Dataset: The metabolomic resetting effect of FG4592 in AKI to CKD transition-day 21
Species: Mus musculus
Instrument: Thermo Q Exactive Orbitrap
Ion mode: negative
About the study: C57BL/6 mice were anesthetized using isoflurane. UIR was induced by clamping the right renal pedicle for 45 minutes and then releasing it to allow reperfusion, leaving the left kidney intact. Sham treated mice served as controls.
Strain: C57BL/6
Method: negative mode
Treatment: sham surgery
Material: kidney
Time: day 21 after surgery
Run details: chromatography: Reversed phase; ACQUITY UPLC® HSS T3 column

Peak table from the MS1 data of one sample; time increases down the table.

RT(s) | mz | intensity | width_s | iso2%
597 | 306.172 | 3.7e4 | 4 | -
597 | 249.023 | 3.0e4 | 2 | -
597 | 380.212 | 2.7e4 | 2 | -
598 | 329.234 | 1.6e5 | 12 | -
598 | 226.091 | 5.4e4 | 2 | -
598 | 294.983 | 3.9e4 | 5 | -
598 | 292.102 | 3.6e4 | 3 | -
599 | 212.057 | 5.0e4 | 15 | -
599 | 230.986 | 3.2e4 | 9 | -
599 | 273.078 | 5.1e4 | 3 | -
600 | 87.007 | 4.2e5 | 3 | -
600 | 310.113 | 1.2e5 | 5 | -
600 | 235.097 | 3.9e4 | 5 | -
600 | 266.123 | 3.8e4 | 4 | -
601 | 136.998 | 2.8e5 | 6 | -
601 | 319.176 | 5.0e4 | 4 | -
601 | 155.070 | 3.0e4 | 9 | -
602 | 330.237 | 3.3e4 | 11 | -
602 | 211.134 | 3.6e4 | 15 | -
603 | 199.133 | 4.9e4 | 56 | -
603 | 385.087 | 3.2e4 | 2 | -
603 | 119.024 | 3.1e4 | 91 | -
604 | 135.970 | 3.0e5 | 18 | -
604 | 211.082 | 2.9e4 | 36 | -
605 | 501.167 | 1.2e5 | 3 | -
605 | 474.148 | 1.0e5 | 3 | 36
605 | 213.055 | 1.0e5 | 3 | -
605 | 393.229 | 3.6e4 | 24 | -
605 | 533.225 | 3.0e4 | 3 | -
605 | 197.118 | 2.9e4 | 14 | -
605 | 176.011 | 2.8e4 | 43 | -
605 | 149.989 | 2.6e4 | 18 | -
605 | 353.234 | 5.7e5 | 7 | -
605 | 118.050 | 2.9e5 | 6 | -
605 | 275.187 | 2.6e4 | 8 | -
606 | 269.140 | 3.4e4 | 13 | -
606 | 189.030 | 3.2e4 | 69 | -
606 | 255.160 | 3.2e4 | 16 | -
606 | 327.967 | 2.8e4 | 25 | -
606 | 122.023 | 4.7e5 | 4 | -
606 | 136.998 | 3.0e5 | 3 | -
606 | 125.899 | 3.8e4 | 13 | -
606 | 180.972 | 4.2e4 | 70 | -
606 | 125.042 | 3.5e4 | 147 | -
606 | 424.989 | 2.8e4 | 6 | -
607 | 416.230 | 6.5e4 | 8 | -
607 | 371.088 | 3.6e4 | 2 | -
607 | 115.919 | 2.9e5 | 28 | -
607 | 398.107 | 5.8e4 | 3 | -
608 | 226.145 | 4.8e4 | 4 | -
608 | 335.111 | 3.4e4 | 2 | -
608 | 354.237 | 1.2e5 | 7 | -
608 | 251.129 | 2.6e4 | 8 | -
608 | 281.140 | 4.5e4 | 8 | -
608 | 125.899 | 3.4e4 | 7 | -
608 | 387.979 | 2.9e4 | 15 | -
609 | 137.023 | 3.2e5 | 11 | -
609 | 355.250 | 4.4e4 | 8 | -
609 | 389.211 | 3.2e4 | 7 | -
610 | 118.050 | 2.8e5 | 4 | -
610 | 275.097 | 6.6e4 | 5 | -
610 | 310.203 | 4.9e4 | 3 | -
610 | 238.091 | 3.6e4 | 3 | -
610 | 238.145 | 3.5e4 | 4 | -
610 | 194.100 | 3.1e4 | 4 | -
610 | 241.119 | 2.7e4 | 25 | -
610 | 131.034 | 2.7e5 | 3 | -
611 | 118.964 | 2.6e4 | 11 | -
611 | 242.140 | 7.6e4 | 4 | -
611 | 213.088 | 3.0e4 | 19 | -
611 | 184.097 | 2.7e4 | 6 | -
612 | 118.050 | 3.1e5 | 15 | -
612 | 361.210 | 5.0e4 | 3 | -
612 | 383.211 | 3.3e4 | 3 | -
612 | 236.979 | 2.7e4 | 10 | -
613 | 250.145 | 1.3e5 | 5 | -
613 | 136.998 | 2.9e5 | 6 | -
613 | 167.836 | 3.7e4 | 24 | -
613 | 140.024 | 3.0e4 | 11 | -
614 | 264.125 | 2.8e4 | 2 | -
614 | 163.003 | 2.6e4 | 13 | -
615 | 240.161 | 1.7e5 | 4 | -
615 | 257.140 | 2.8e4 | 10 | -
615 | 115.919 | 2.9e5 | 9 | -
615 | 352.222 | 5.6e4 | 8 | -
615 | 291.990 | 3.0e4 | 5 | -
616 | 151.039 | 2.8e5 | 3 | -
616 | 386.971 | 1.8e5 | 9 | 13
616 | 229.044 | 1.2e5 | 4 | -
616 | 125.899 | 3.5e4 | 10 | -
616 | 316.123 | 3.1e4 | 6 | -
616 | 123.055 | 2.7e4 | 11 | -
617 | 136.998 | 3.0e5 | 3 | -
617 | 116.034 | 2.7e5 | 105 | -
617 | 183.056 | 7.7e4 | 4 | -
617 | 267.116 | 3.8e4 | 4 | -
617 | 188.035 | 3.0e4 | 34 | -
617 | 142.050 | 3.8e5 | 8 | -
617 | 288.044 | 2.4e5 | 8 | -
617 | 289.042 | 1.8e5 | 7 | -
617 | 226.145 | 9.6e4 | 4 | -
617 | 277.145 | 7.9e4 | 5 | -
617 | 414.214 | 7.4e4 | 9 | -
617 | 369.968 | 5.9e4 | 9 | -
617 | 404.981 | 4.7e4 | 9 | -
617 | 218.963 | 3.8e4 | 10 | -
617 | 405.944 | 3.3e4 | 10 | -
618 | 122.023 | 4.9e5 | 5 | -
618 | 172.957 | 2.5e5 | 37 | -
618 | 154.946 | 1.7e5 | 10 | -
618 | 252.161 | 7.6e4 | 5 | -
618 | 183.102 | 5.4e4 | 17 | -
618 | 192.038 | 3.7e4 | 77 | -
618 | 241.145 | 3.7e4 | 8 | -
618 | 228.160 | 3.2e4 | 4 | -
618 | 402.996 | 3.1e4 | 14 | -
618 | 324.021 | 2.4e5 | 8 | -
618 | 126.904 | 1.7e5 | 155 | -
618 | 622.259 | 1.5e5 | 4 | -
618 | 326.018 | 9.0e4 | 7 | -
618 | 327.015 | 6.4e4 | 9 | -
618 | 181.061 | 3.2e4 | 4 | -
618 | 269.140 | 2.6e4 | 5 | -
619 | 351.218 | 2.4e5 | 9 | -
619 | 223.134 | 7.2e4 | 12 | -
619 | 267.161 | 4.8e4 | 11 | -
619 | 371.006 | 3.8e4 | 11 | -
619 | 387.195 | 3.5e4 | 9 | -
619 | 212.165 | 3.0e4 | 2 | -
620 | 256.156 | 8.1e4 | 7 | -
620 | 248.112 | 4.2e4 | 4 | -
620 | 220.054 | 2.9e4 | 12 | -
620 | 313.099 | 2.9e4 | 17 | -
620 | 383.211 | 2.8e4 | 5 | -
620 | 124.039 | 3.5e5 | 8 | -
620 | 353.234 | 9.6e4 | 8 | -
620 | 190.928 | 2.7e4 | 34 | -
621 | 498.291 | 1.3e5 | 3 | -
621 | 292.102 | 4.4e4 | 3 | -
621 | 135.970 | 3.3e5 | 22 | -
621 | 136.998 | 3.2e5 | 4 | -
621 | 281.144 | 6.8e4 | 4 | -
621 | 180.102 | 2.9e4 | 10 | -
621 | 159.055 | 2.9e4 | 30 | -
621 | 208.054 | 2.7e4 | 20 | -
621 | 141.066 | 2.7e4 | 51 | -
622 | 122.023 | 4.7e5 | 5 | -
622 | 476.184 | 3.4e4 | 10 | -
622 | 161.081 | 2.8e4 | 24 | -
622 | 404.105 | 3.5e4 | 28 | -
622 | 349.203 | 2.8e4 | 13 | -
622 | 283.104 | 2.6e4 | 29 | -
623 | 179.034 | 7.9e4 | 5 | -
623 | 197.118 | 4.3e4 | 6 | -
623 | 252.074 | 3.4e4 | 4 | -
623 | 141.055 | 2.9e4 | 11 | -
624 | 270.172 | 2.8e5 | 4 | -
624 | 246.153 | 7.1e4 | 3 | -
624 | 333.167 | 3.8e4 | 3 | -
624 | 263.129 | 3.6e4 | 26 | -
624 | 305.179 | 2.6e4 | 17 | -
624 | 514.285 | 4.1e5 | 4 | -
624 | 301.122 | 1.3e5 | 8 | -
625 | 124.039 | 3.6e5 | 4 | -
625 | 240.160 | 7.2e4 | 4 | -
625 | 438.217 | 2.7e4 | 8 | -
625 | 122.023 | 4.6e5 | 3 | -
625 | 315.161 | 6.5e4 | 9 | -
625 | 125.899 | 4.2e4 | 11 | -
625 | 625.231 | 2.9e4 | 8 | -
626 | 223.028 | 1.8e5 | 3 | -
626 | 241.039 | 8.0e4 | 3 | -
626 | 394.227 | 6.2e4 | 4 | -
626 | 213.113 | 5.0e4 | 13 | -
626 | 242.944 | 3.1e4 | 12 | -
627 | 142.050 | 3.8e5 | 13 | -
627 | 168.029 | 3.1e4 | 10 | -
627 | 83.024 | 3.0e4 | 10 | -
627 | 198.077 | 2.7e4 | 27 | -
627 | 139.112 | 2.6e4 | 5 | -
627 | 247.098 | 3.2e4 | 7 | -
627 | 255.160 | 2.9e4 | 13 | -
627 | 237.113 | 9.3e4 | 4 | -
627 | 264.125 | 5.6e4 | 5 | -
627 | 294.118 | 2.8e4 | 5 | -
628 | 397.227 | 6.8e4 | 4 | -
628 | 226.145 | 3.9e4 | 5 | -
628 | 124.998 | 2.7e4 | 55 | -
629 | 273.044 | 7.7e4 | 4 | -
629 | 201.149 | 5.3e4 | 30 | -
629 | 134.024 | 2.6e4 | 17 | -
629 | 136.998 | 3.3e5 | 7 | -
629 | 387.978 | 3.2e4 | 29 | -
630 | 125.899 | 3.6e4 | 6 | -
630 | 249.150 | 2.9e4 | 11 | -
630 | 124.039 | 3.5e5 | 5 | -
630 | 255.067 | 3.0e5 | 3 | -
630 | 149.060 | 5.1e4 | 4 | -
630 | 628.258 | 3.7e4 | 2 | -
632 | 115.919 | 3.3e5 | 13 | -
